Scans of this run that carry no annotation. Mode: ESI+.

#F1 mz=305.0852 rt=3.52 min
mz	rel. int.
103.022	1121
115.053	706
131.048	1162
158.999	747
159.045	975
161.134	706
187.038	1245
189.055	3569
191.053	809
201.057	1121
216.024	706
235.048	789
243.103	10000
244.108	1847
253.089	955
255.113	706
259.098	2262
260.094	809
277.111	975
287.070	1722
290.083	1287
305.086	2220

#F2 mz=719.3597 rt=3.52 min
mz	rel. int.
161.128	447
207.061	520
213.094	511
229.087	520
260.100	365
298.039	420
298.069	347
298.140	547
299.089	1305
301.140	484
329.059	374
381.118	374
408.162	994
521.286	475
541.274	347
542.278	374
683.347	511
701.350	1342
716.341	484
717.256	347
717.349	456
719.363	10000

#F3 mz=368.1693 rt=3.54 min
mz	rel. int.
97.030	1255
109.066	1020
144.048	1098
145.033	1098
147.043	2313
158.992	1608
161.132	1216
163.146	1098
175.049	1412
189.092	1294
203.026	1098
207.066	4470
269.146	1726
289.077	1372
331.172	1372
350.086	1137
350.157	1098
352.102	1020
359.157	1490
366.158	2354
366.193	1020
368.169	10000

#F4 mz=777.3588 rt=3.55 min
mz	rel. int.
136.079	433
157.100	403
183.147	819
205.102	469
207.064	439
211.146	724
215.088	403
215.141	481
229.082	534
233.076	398
252.100	392
263.141	392
269.130	546
294.183	742
312.194	1769
335.139	1062
443.238	421
522.199	499
759.342	469
760.354	1133
761.331	475
777.361	10000

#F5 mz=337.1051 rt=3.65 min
mz	rel. int.
112.089	747
142.080	540
163.037	623
182.068	1287
203.094	519
209.123	623
212.067	498
219.005	581
219.067	726
232.084	706
233.039	623
233.143	519
266.062	581
273.087	664
282.108	1307
283.070	768
291.231	560
295.911	540
310.080	519
314.066	685
324.079	872
337.108	10000

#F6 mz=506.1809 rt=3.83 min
mz	rel. int.
187.039	102
203.071	1804
204.075	174
212.048	226
227.072	291
230.059	168
245.019	136
245.082	10000
246.084	1379
259.092	211
262.107	793
263.097	284
264.053	128
267.064	1307

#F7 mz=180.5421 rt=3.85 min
mz	rel. int.
120.952	655
123.048	690
123.076	897
131.976	724
145.014	517
145.054	897
151.019	1207
160.029	1862
164.079	1035
168.018	1207
169.037	10000
170.963	724
176.973	724
178.039	5654

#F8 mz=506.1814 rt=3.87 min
mz	rel. int.
105.068	137
142.181	162
147.046	156
161.136	143
183.081	185
203.071	1685
227.076	535
230.068	424
231.025	150
237.037	146
245.082	10000
246.084	1617
258.075	156
259.096	185
262.108	420
263.093	242
264.106	143
265.154	156
267.062	1633
268.066	140
289.089	159
345.133	334

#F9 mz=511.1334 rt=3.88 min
mz	rel. int.
149.087	550
171.015	501
179.076	513
189.053	464
191.034	636
213.079	440
247.142	428
264.084	538
267.063	10000
267.127	477
268.069	1821
269.072	477
281.080	1772
282.087	636
283.098	623
289.052	501
376.027	538
383.681	477
421.160	477
455.658	562
508.217	648
509.232	2469

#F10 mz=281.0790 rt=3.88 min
mz	rel. int.
105.034	4835
109.093	4675
130.072	5320
135.114	4031
142.812	3387
156.063	4835
201.010	5000
201.172	2418
202.058	2902
220.116	3869
226.084	3869
229.984	4675
233.041	2418
234.085	6124
237.031	4031
239.084	3387
244.101	7578
245.109	10000
256.086	3869
259.113	7418
268.075	4031
279.048	4835

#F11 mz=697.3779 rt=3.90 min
mz	rel. int.
121.101	2605
133.103	4302
135.119	1302
137.094	1189
145.103	1472
163.117	1151
167.071	1339
273.059	1000
301.178	1151
459.733	1812
460.738	1510
463.278	1680
481.295	5737
482.302	1830
499.305	6904
500.315	1906
517.312	10000
518.325	3245
535.326	6265
536.329	1057
650.214	1170
679.364	2642

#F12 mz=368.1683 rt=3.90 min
mz	rel. int.
85.021	880
109.025	977
127.040	1108
170.082	1335
179.074	1108
207.064	1824
211.948	1075
215.125	912
219.012	1010
243.105	912
247.145	1433
249.112	880
250.079	880
262.060	1108
267.128	1238
276.129	912
288.227	945
305.040	912
309.165	1335
347.019	1335
359.163	945
368.170	10000

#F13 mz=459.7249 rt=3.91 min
mz	rel. int.
91.059	156
171.078	156
213.085	230
229.084	341
252.118	171
259.091	345
304.131	267
315.671	178
318.146	182
327.152	200
332.134	163
341.152	323
353.665	382
360.677	426
374.702	182
389.181	200
396.204	204
410.708	148
412.205	152
445.729	720
446.752	171
459.726	10000

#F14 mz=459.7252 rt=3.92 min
mz	rel. int.
171.067	199
188.074	204
199.088	184
205.063	238
224.068	194
229.086	348
265.096	209
266.130	184
278.123	224
308.094	194
313.381	204
318.144	288
326.098	204
339.139	194
360.675	323
396.196	179
397.193	268
437.219	373
445.725	497
446.227	755
457.200	214
459.724	10000

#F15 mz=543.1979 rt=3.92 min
mz	rel. int.
135.116	106
223.101	106
243.101	364
261.116	152
262.118	140
281.080	1895
282.110	126
283.095	10000
284.064	155
284.099	1880
285.071	100
285.106	143
299.097	315
300.091	115
301.108	1031
302.106	289
344.133	106
459.740	155
498.485	189
507.516	332
519.029	126
540.702	123

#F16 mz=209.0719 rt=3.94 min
mz	rel. int.
97.996	2047
101.979	1190
113.966	1143
116.002	2666
126.987	1190
129.072	1333
134.012	2524
139.022	1476
148.052	1619
155.000	1428
171.047	1619
175.046	2428
176.046	1523
177.059	1143
184.214	1428
185.973	1238
186.967	2190
193.037	1190
194.047	1285
200.066	1619
204.971	1190
209.071	10000

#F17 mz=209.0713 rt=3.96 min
mz	rel. int.
97.991	3789
125.004	1399
125.986	1331
131.049	1707
133.015	1092
135.019	990
139.016	1672
144.988	1092
148.018	1058
156.975	1092
160.058	990
171.043	2014
175.040	4197
185.065	1160
186.058	1980
187.040	1024
189.050	1024
190.062	1536
195.060	1638
200.066	1570
201.052	2286
209.072	10000

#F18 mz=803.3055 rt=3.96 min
mz	rel. int.
175.038	258
243.102	3406
244.106	649
281.079	599
283.095	10000
284.098	1154
299.092	240
301.105	3184
302.109	567
317.071	223
324.121	301
335.082	648
337.063	270
539.183	196
539.683	190
540.194	1780
540.695	1454
541.192	721
543.201	2810
544.201	757
577.175	771
578.171	203

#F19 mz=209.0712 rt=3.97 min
mz	rel. int.
84.961	8859
97.989	10000
116.001	8067
117.049	3596
123.110	2806
125.986	3859
144.000	4208
147.046	2543
159.046	3771
166.080	2017
167.035	1841
173.062	2456
177.188	2894
181.090	2017
183.084	2104
185.048	3069
186.057	5437
186.965	2017
188.976	1841
189.054	3508
194.052	2456
201.050	4911

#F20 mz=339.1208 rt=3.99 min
mz	rel. int.
121.010	358
137.058	504
185.044	331
187.064	371
234.022	371
235.179	424
243.063	411
263.069	451
270.200	331
273.053	464
280.095	371
282.096	822
285.047	331
287.016	331
297.071	1499
314.162	345
314.963	385
319.018	504
321.118	438
333.109	411
337.106	7266
339.118	10000

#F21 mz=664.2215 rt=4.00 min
mz	rel. int.
175.041	399
229.088	263
236.994	263
272.059	293
273.081	207
284.056	338
310.077	874
324.091	263
325.098	561
337.104	318
339.121	601
340.120	10000
341.123	2334
342.125	217
502.171	3472
503.173	1152
504.172	334
635.542	227
661.189	212
662.215	197
662.254	207
664.220	7563

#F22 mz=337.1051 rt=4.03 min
mz	rel. int.
123.082	616
147.047	807
155.088	594
175.041	701
183.083	616
190.215	743
232.041	679
250.085	658
256.895	594
259.102	637
260.899	573
268.077	870
269.086	594
282.095	2695
290.120	637
294.104	1763
294.920	1125
295.145	679
305.113	722
314.097	573
328.927	637
337.103	10000

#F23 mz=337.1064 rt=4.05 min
mz	rel. int.
125.027	635
155.094	708
160.051	490
160.125	617
175.118	617
186.988	417
189.020	417
204.082	653
217.157	563
220.108	454
226.061	508
241.292	599
259.113	635
277.190	708
282.059	653
282.096	1851
294.921	635
305.105	635
312.933	798
314.123	563
321.111	508
337.102	10000

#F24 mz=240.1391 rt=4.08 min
mz	rel. int.
79.053	1106
102.972	708
105.043	929
105.069	6196
118.069	840
121.102	797
131.036	1194
137.101	1017
138.989	1062
142.021	1593
159.047	663
169.108	1593
188.043	708
189.049	3362
191.012	663
207.037	974
211.074	752
215.116	1372
217.071	1283
222.126	974
227.069	797
240.140	10000

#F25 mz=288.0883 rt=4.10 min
mz	rel. int.
121.031	1003
131.051	855
161.138	967
170.059	1003
171.062	1227
174.959	855
175.045	1263
184.041	1115
229.060	967
229.087	2230
230.048	3271
231.041	1078
234.071	855
240.874	855
242.101	892
248.098	930
255.067	1078
258.042	8438
266.074	2007
273.062	5723
274.082	1301
288.085	10000

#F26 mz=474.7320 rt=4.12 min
mz	rel. int.
133.113	318
145.052	327
163.149	375
170.090	327
259.095	471
266.133	424
269.008	318
295.095	491
299.113	385
366.172	385
367.129	491
397.691	327
411.195	452
435.465	327
445.730	606
446.228	424
451.717	433
460.224	606
465.721	770
472.062	337
472.200	424
474.729	10000

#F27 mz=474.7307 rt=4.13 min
mz	rel. int.
213.108	262
238.106	255
269.082	404
271.095	312
296.117	354
320.146	262
321.678	255
325.200	375
426.224	418
431.137	255
437.211	262
438.233	276
450.717	411
452.227	326
452.736	269
459.729	793
460.725	432
465.727	1140
466.225	411
467.732	545
472.209	524
474.730	10000

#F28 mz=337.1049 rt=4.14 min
mz	rel. int.
99.982	621
119.084	923
161.132	2109
163.000	527
179.151	772
195.025	715
201.166	866
219.171	1074
229.097	885
241.077	527
249.066	621
253.122	603
264.102	546
273.086	810
278.901	565
281.086	603
282.095	1770
292.131	565
294.928	791
295.923	885
313.919	640
337.105	10000

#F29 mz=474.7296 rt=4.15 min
mz	rel. int.
189.057	314
197.093	336
204.185	402
221.915	386
229.086	479
274.079	303
299.063	264
305.128	331
373.651	369
411.191	264
417.212	259
450.729	402
451.729	275
459.725	446
460.231	292
460.734	352
461.232	413
465.729	430
466.223	545
467.733	336
472.202	810
474.729	10000

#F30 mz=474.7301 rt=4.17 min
mz	rel. int.
196.086	261
214.085	398
229.086	267
236.080	238
256.073	227
262.320	267
274.067	284
291.134	250
305.126	324
311.147	432
316.172	290
349.115	301
402.706	278
411.214	307
428.196	261
459.726	1278
460.222	312
465.679	403
465.726	983
466.230	665
473.003	267
474.732	10000

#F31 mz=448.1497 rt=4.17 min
mz	rel. int.
140.986	1301
171.004	1538
182.999	2072
197.099	1154
218.130	1154
227.105	1124
267.109	1538
279.052	1272
285.090	1183
288.080	2012
289.084	1332
324.127	1656
333.135	1420
350.982	1332
351.195	1124
373.146	1124
396.142	7812
396.658	1864
400.852	1124
405.160	1509
417.163	1124
426.155	10000

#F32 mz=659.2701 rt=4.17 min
mz	rel. int.
137.102	2279
161.056	3376
197.095	2194
209.088	2489
277.127	3164
288.085	2954
337.111	5273
347.036	5483
348.039	4263
361.194	2869
362.053	4514
365.029	2827
380.064	4050
395.186	3037
401.854	2617
581.253	2405
599.255	3081
600.269	2448
613.121	6665
614.136	3672
657.246	4177
659.265	10000

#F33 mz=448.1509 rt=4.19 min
mz	rel. int.
119.048	1688
149.096	1984
158.996	1561
170.993	1688
207.018	1730
215.108	2279
217.017	1561
219.013	1561
245.139	2617
261.030	1688
273.062	6411
274.078	1984
279.039	3923
288.084	5483
318.043	1941
336.115	1646
347.029	3501
362.057	2321
380.059	2109
396.149	7891
426.154	10000
426.667	2405

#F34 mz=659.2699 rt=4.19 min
mz	rel. int.
137.061	1833
161.061	3704
177.055	2664
193.093	2734
211.115	1765
225.126	2284
288.084	2837
329.015	2664
337.110	1799
347.033	2076
362.052	4775
365.044	2698
380.066	10000
411.221	3425
437.205	2214
582.242	2388
598.092	3010
599.251	8652
613.031	1903
613.118	8306
614.119	2041
659.274	6157

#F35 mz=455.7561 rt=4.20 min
mz	rel. int.
86.096	10000
87.095	891
189.060	957
197.124	941
214.120	676
233.129	1798
261.126	1139
301.203	693
321.158	1205
339.166	776
347.033	776
356.191	875
380.066	643
390.228	660
392.228	1172
399.214	1172
406.227	743
410.229	1072
411.242	643
438.232	1650
454.194	776
455.759	990

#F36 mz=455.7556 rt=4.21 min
mz	rel. int.
86.095	10000
145.054	1938
151.052	1234
167.063	1586
173.061	1234
198.139	1454
199.124	1278
201.072	1234
229.088	2202
311.166	2379
347.033	1763
349.686	1807
362.055	1630
381.081	1542
390.049	1982
399.222	1322
410.224	1542
417.246	1454
421.814	1938
423.037	1322
438.243	2688
454.205	1322

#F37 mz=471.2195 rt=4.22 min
mz	rel. int.
111.044	232
130.091	161
158.101	170
161.060	192
187.076	161
197.090	165
207.068	237
227.091	866
228.088	219
240.103	205
245.135	277
253.088	183
267.121	737
284.081	174
365.181	165
415.206	165
425.194	549
427.212	232
450.721	170
459.727	433
469.260	286
471.218	10000

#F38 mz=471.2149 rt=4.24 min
mz	rel. int.
111.045	337
129.056	374
161.100	235
176.045	283
181.101	374
187.095	265
189.066	259
194.097	289
207.064	404
227.091	1326
229.130	259
235.146	265
245.144	542
263.078	283
267.123	392
335.165	325
337.111	331
339.193	295
413.176	356
425.195	669
469.262	741
471.219	10000

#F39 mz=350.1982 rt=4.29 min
mz	rel. int.
83.051	667
131.049	3118
135.045	608
173.012	529
179.045	667
189.056	10000
190.059	1921
191.064	765
199.153	569
231.106	1078
232.016	608
249.021	549
252.296	588
259.099	9292
260.093	784
261.109	647
266.171	627
280.125	823
330.107	549
337.148	726
338.658	627
350.202	1785

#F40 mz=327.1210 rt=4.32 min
mz	rel. int.
97.992	932
123.057	858
185.060	621
187.113	695
198.108	621
203.077	621
225.078	769
238.082	843
239.063	636
241.053	977
255.064	887
260.106	873
264.091	1080
281.077	1569
281.112	754
282.101	1198
283.093	1213
285.108	681
291.104	2915
297.113	1080
303.110	814
327.124	10000

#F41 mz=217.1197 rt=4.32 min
mz	rel. int.
105.076	820
115.056	629
136.098	1011
143.020	1394
152.017	874
155.021	656
161.038	1120
170.037	1339
175.034	710
177.072	820
178.020	629
184.045	2542
184.089	656
192.026	929
193.057	2732
196.048	820
202.049	820
205.047	984
205.071	683
207.042	765
214.063	1858
217.120	10000

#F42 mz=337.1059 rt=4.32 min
mz	rel. int.
100.017	630
137.105	804
151.979	717
200.116	652
219.177	1130
226.068	674
242.094	826
245.117	913
248.079	1108
259.062	717
264.087	782
273.056	1326
274.057	1130
282.092	2566
294.917	1044
297.075	3999
298.077	956
312.082	739
314.080	717
315.086	1022
321.085	674
337.102	10000

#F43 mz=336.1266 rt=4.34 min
mz	rel. int.
151.065	2646
161.059	2354
201.161	2255
205.056	2744
207.039	2451
227.145	2451
242.074	3137
247.080	3726
253.106	2549
273.056	4805
273.091	2744
274.058	4314
275.055	4805
275.890	2942
280.240	2451
282.062	3333
282.099	4805
297.070	10000
305.118	5786
311.110	2451
314.110	2744
331.029	3823

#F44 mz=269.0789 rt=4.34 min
mz	rel. int.
103.055	369
105.035	806
116.063	235
121.063	515
122.058	1689
123.064	414
149.054	291
159.040	358
173.138	313
182.063	559
183.071	806
188.076	235
191.008	280
196.020	380
214.051	1779
223.066	268
228.067	358
229.076	1006
235.167	257
242.047	973
249.042	392
257.069	10000

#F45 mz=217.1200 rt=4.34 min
mz	rel. int.
105.032	902
113.009	1128
144.954	865
149.100	639
153.043	827
160.013	1316
161.037	1842
169.018	977
170.042	2142
175.031	1278
175.923	827
178.084	714
179.053	902
193.054	5864
193.230	1128
194.048	3608
194.087	602
194.139	827
203.047	1090
204.146	977
214.063	1090
217.117	10000

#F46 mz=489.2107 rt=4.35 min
mz	rel. int.
161.055	1323
183.084	1243
197.091	2169
199.114	1349
201.036	1243
229.081	1323
244.057	6611
245.078	1403
259.094	1428
272.059	10000
273.059	5425
274.063	2328
301.186	1349
377.163	1138
407.200	1296
443.202	1720
444.198	1243
445.224	1296
470.159	3333
471.161	1641
471.214	1561
489.212	6904

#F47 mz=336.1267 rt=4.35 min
mz	rel. int.
95.085	2295
132.985	3032
134.061	1803
147.045	2050
185.081	2869
198.064	2377
227.022	2131
241.004	2213
243.073	2050
256.953	1885
264.099	2788
268.884	2131
269.025	2131
277.085	2131
282.099	10000
283.264	1885
288.022	2542
294.103	8359
294.913	3853
298.145	2213
312.930	1968
321.113	2869

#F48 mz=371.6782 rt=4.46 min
mz	rel. int.
105.035	447
153.071	300
190.073	271
196.095	278
258.822	300
259.092	278
279.124	344
285.143	439
321.052	396
326.663	454
327.158	667
328.149	637
329.651	330
335.661	491
340.661	835
341.159	286
349.659	945
350.168	630
354.887	461
362.670	850
363.184	315
371.678	10000

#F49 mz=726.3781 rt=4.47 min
mz	rel. int.
178.058	243
207.065	1100
221.084	480
285.190	280
371.682	555
393.064	216
436.352	237
463.284	216
494.184	269
522.200	199
564.240	205
646.625	237
661.909	226
664.353	280
682.362	695
698.385	248
705.408	194
706.394	226
708.387	404
709.367	199
724.240	221
726.382	10000

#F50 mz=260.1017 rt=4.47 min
mz	rel. int.
128.064	1236
161.064	2008
171.075	1103
177.057	2163
185.060	2008
189.059	3267
201.056	2495
202.024	2406
203.071	1677
205.050	5034
216.040	1082
217.050	3642
217.083	2097
219.073	1258
227.072	3002
229.053	6334
230.062	1722
231.066	1103
236.947	1633
243.066	1567
245.052	1391
260.103	10000

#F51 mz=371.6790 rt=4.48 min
mz	rel. int.
149.054	845
157.102	880
162.064	1197
195.067	880
208.089	845
229.123	1127
238.067	845
249.120	880
265.087	986
271.102	1691
281.125	845
295.029	845
306.039	845
314.081	880
326.328	951
327.159	2360
347.037	986
349.660	1162
351.161	845
357.667	1162
363.187	986
371.678	10000

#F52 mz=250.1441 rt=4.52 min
mz	rel. int.
107.050	1444
118.070	735
119.051	525
131.050	2205
135.067	1260
145.045	604
145.068	892
146.059	840
146.075	577
150.059	604
155.063	761
166.086	9160
167.088	656
173.089	1339
174.991	761
187.119	997
189.983	656
190.089	1864
232.131	10000
233.134	1076
234.946	1444
235.024	656

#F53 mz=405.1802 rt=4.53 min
mz	rel. int.
130.066	2649
131.071	920
165.047	488
170.062	641
183.081	530
192.081	446
215.106	488
244.072	446
266.077	488
297.320	558
337.092	446
340.996	488
352.151	446
363.181	516
382.183	823
383.153	725
383.186	558
390.267	572
396.173	572
397.186	851
403.162	474
405.179	10000

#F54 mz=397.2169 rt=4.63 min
mz	rel. int.
145.065	542
155.085	1691
158.071	706
159.077	378
165.069	356
171.084	626
173.097	2791
195.082	433
197.097	1870
199.112	1177
210.098	318
219.082	792
223.114	825
225.129	507
237.125	433
265.161	1492
266.166	504
289.157	523
290.161	314
303.138	10000
304.141	1600
397.216	3198

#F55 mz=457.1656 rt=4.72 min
mz	rel. int.
131.050	119
147.045	116
159.046	505
173.061	114
175.040	2200
176.043	265
187.040	768
187.076	259
188.040	130
189.055	189
201.055	357
215.069	125
229.087	10000
230.091	1499
231.094	147
241.088	210
283.133	254
335.055	239
457.165	749

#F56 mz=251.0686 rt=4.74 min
mz	rel. int.
99.041	845
125.022	627
146.062	899
153.024	763
153.044	654
170.043	1035
175.044	627
176.041	790
189.024	681
215.043	518
215.137	627
219.017	354
228.065	709
229.086	518
232.096	872
249.060	1035
249.111	709
251.066	10000

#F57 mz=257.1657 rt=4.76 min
mz	rel. int.
83.049	1891
114.090	698
132.081	810
135.116	402
144.082	10000
145.085	497
175.123	4646
176.126	550
189.056	934
202.028	319
205.051	620
206.193	278
213.056	355
217.053	360
217.087	555
226.122	390
227.078	408
229.050	1271
231.102	301
244.073	461
252.940	278
257.166	5078

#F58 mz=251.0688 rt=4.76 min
mz	rel. int.
105.069	1638
109.112	2260
134.027	2090
148.050	2034
158.061	1921
161.044	2429
162.040	1864
168.039	1921
171.048	5762
175.040	4802
176.045	2485
179.044	2542
180.055	3276
195.043	1808
213.064	1752
222.090	1694
229.090	2542
230.037	2485
231.046	3672
240.066	3164
249.060	4690
251.070	10000

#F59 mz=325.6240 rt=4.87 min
mz	rel. int.
114.924	2749
124.934	3054
150.141	2671
169.108	4580
205.197	4199
210.159	2443
211.075	3665
237.131	2367
239.071	4045
251.060	2290
259.111	3970
273.068	2520
277.255	2671
282.096	6338
282.125	3435
285.119	4656
292.113	3054
299.062	2595
302.092	10000
305.097	2595
310.092	3130
323.121	2443

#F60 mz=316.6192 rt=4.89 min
mz	rel. int.
97.992	402
133.038	424
149.055	1127
150.060	457
156.163	569
166.085	424
169.060	614
178.072	547
207.101	491
224.081	424
229.096	502
242.085	536
246.088	402
260.098	569
269.107	480
273.090	2422
282.095	10000
283.097	938
287.088	513
291.095	893
294.103	2042
296.108	558

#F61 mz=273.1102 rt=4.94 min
mz	rel. int.
113.098	936
153.086	1049
161.091	1161
172.039	1761
175.062	1011
184.076	2285
187.038	974
191.105	974
201.079	1685
214.051	2472
215.053	2472
227.111	974
228.066	2060
229.076	1835
229.118	1236
234.956	974
239.970	974
242.045	1647
252.959	1198
255.087	1984
257.034	1236
257.066	10000

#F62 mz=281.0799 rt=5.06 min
mz	rel. int.
131.997	623
176.040	1039
183.082	594
184.049	742
202.164	891
208.114	623
211.107	653
219.105	1306
224.047	623
241.093	801
246.140	594
250.078	623
252.049	742
257.059	742
258.066	1009
261.085	594
263.014	534
275.054	712
278.204	771
279.150	801
279.197	712
281.077	10000

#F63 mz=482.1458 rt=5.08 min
mz	rel. int.
95.115	436
159.123	822
163.131	436
201.045	1818
234.063	411
244.061	6577
245.064	984
251.067	1520
271.943	598
272.023	635
272.056	8643
273.060	1893
274.068	1470
275.075	511
282.079	598
298.077	399
343.676	411
463.204	423
464.138	2651
464.896	399
465.135	660
482.147	10000

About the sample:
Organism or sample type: Citrus sinensis
Instrument: maXis 4G
Preparation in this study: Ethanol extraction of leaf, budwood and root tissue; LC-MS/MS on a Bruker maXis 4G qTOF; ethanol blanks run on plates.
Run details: health: Survivor; material: Roots; setting: orchard grove; disease rating: 2; strain: Parson Brown scion; genotype: rootstock Sour Orange; extract: ethanol
Study: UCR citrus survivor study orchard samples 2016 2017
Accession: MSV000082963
